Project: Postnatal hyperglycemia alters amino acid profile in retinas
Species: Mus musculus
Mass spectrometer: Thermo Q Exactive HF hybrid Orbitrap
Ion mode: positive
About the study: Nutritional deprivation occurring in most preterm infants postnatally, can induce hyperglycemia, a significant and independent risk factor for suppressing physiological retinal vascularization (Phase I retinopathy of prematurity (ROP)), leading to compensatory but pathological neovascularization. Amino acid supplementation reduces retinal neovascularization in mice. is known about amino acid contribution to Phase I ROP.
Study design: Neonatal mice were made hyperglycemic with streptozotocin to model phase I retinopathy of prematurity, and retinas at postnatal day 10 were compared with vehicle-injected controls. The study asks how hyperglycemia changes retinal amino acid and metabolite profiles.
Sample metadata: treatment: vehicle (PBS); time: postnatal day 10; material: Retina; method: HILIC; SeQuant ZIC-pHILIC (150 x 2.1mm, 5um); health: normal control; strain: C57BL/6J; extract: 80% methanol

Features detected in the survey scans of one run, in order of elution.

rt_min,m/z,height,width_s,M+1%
10.47,666.132,3.6e4,17,-
10.49,114.092,2.0e5,58,-
10.49,224.113,1.9e5,26,10
10.49,263.111,1.1e5,17,-
10.49,346.124,4.6e4,14,-
10.49,97.029,4.2e4,19,-
10.52,233.063,2.6e5,20,7
10.52,315.158,5.4e4,18,-
10.52,351.158,4.6e4,21,-
10.52,130.967,3.8e4,17,-
10.54,128.954,2.8e5,12,-
10.54,139.018,2.6e5,32,-
10.54,219.047,7.9e4,14,-
10.54,275.123,6.9e4,21,-
10.54,97.992,6.1e4,27,-
10.59,122.081,3.6e5,12,-
10.59,205.118,9.9e4,16,-
10.59,232.042,9.5e4,20,-
10.59,174.076,8.5e4,12,-
10.59,128.071,5.5e4,13,-
10.59,208.063,4.5e4,13,-
10.59,202.068,4.3e4,13,-
10.61,170.165,3.0e5,29,-
10.61,213.084,2.6e5,13,-
10.61,192.050,2.1e5,56,-
10.61,235.080,1.0e5,23,-
10.61,401.214,9.3e4,18,-
10.61,274.187,7.8e4,14,-
10.61,177.069,6.7e4,11,-
10.61,279.047,6.7e4,14,-
10.61,180.044,4.6e4,22,-
10.61,133.032,4.2e4,7,-
10.61,243.043,4.1e4,10,-
10.61,205.025,4.1e4,15,-
10.64,258.118,1.9e5,16,10
10.64,161.092,1.8e5,13,-
10.64,183.043,1.7e5,17,-
10.64,143.081,9.4e4,16,-
10.64,223.081,8.5e4,17,-
10.64,252.107,7.5e4,10,-
10.64,150.058,7.1e4,10,20
10.64,768.122,6.9e4,10,-
10.64,146.165,5.7e4,25,-
10.64,242.074,5.6e4,10,-
10.64,236.149,5.5e4,18,-
10.64,276.101,5.3e4,12,-
10.64,89.108,4.5e4,26,-
10.64,375.198,3.8e4,8,-
10.64,474.161,3.7e4,14,-
10.66,198.097,2.6e5,13,-
10.66,246.181,2.0e5,10,-
10.66,252.144,1.8e5,170,-
10.66,163.133,1.3e5,57,-
10.66,234.097,7.6e4,8,-
10.66,559.158,6.1e4,7,-
10.66,210.055,5.5e4,13,-
10.66,318.129,4.1e4,18,-
10.66,338.182,4.1e4,14,-
10.68,244.079,2.1e5,12,-
10.68,328.113,1.8e5,10,15
10.68,233.113,1.8e5,14,-
10.68,306.061,1.7e5,15,-
10.68,217.068,1.6e5,10,-
10.68,180.086,9.6e4,8,-
10.68,572.097,5.5e4,6,-
10.68,145.985,5.2e4,8,-
10.68,291.118,4.4e4,11,-
10.68,78.068,4.0e4,9,-
10.68,717.115,3.6e4,6,-
10.71,164.029,2.8e5,15,-
10.71,426.047,1.5e5,10,-
10.71,383.116,9.8e4,10,-
10.74,311.123,2.3e5,14,-
10.74,170.057,2.3e5,14,-
10.74,335.094,2.2e5,8,-
10.74,236.112,1.6e5,12,-
10.74,156.112,1.6e5,7,-
10.74,234.108,1.1e5,10,-
10.74,392.034,1.1e5,12,-
10.74,146.081,1.0e5,10,-
10.74,204.086,8.8e4,12,-
10.74,349.067,8.0e4,6,-
10.74,330.139,6.4e4,6,-
10.76,120.042,2.7e5,12,-
10.76,114.055,1.8e5,22,-
10.81,343.164,2.8e5,26,-
10.81,115.403,1.1e5,11,-
10.81,448.030,9.0e4,14,-
10.84,72.056,2.1e5,6,-
10.84,479.139,2.0e5,10,-
10.86,132.497,4.2e5,10,-
10.86,87.045,2.0e5,18,-
10.86,104.107,1.3e5,17,-
10.91,132.177,4.0e5,12,-
10.91,115.404,1.9e5,24,-
10.94,131.975,4.0e5,14,-
10.94,461.616,2.9e5,17,-
10.94,628.312,2.8e5,23,-
10.94,90.040,2.6e5,16,-
10.94,664.116,2.3e5,24,-
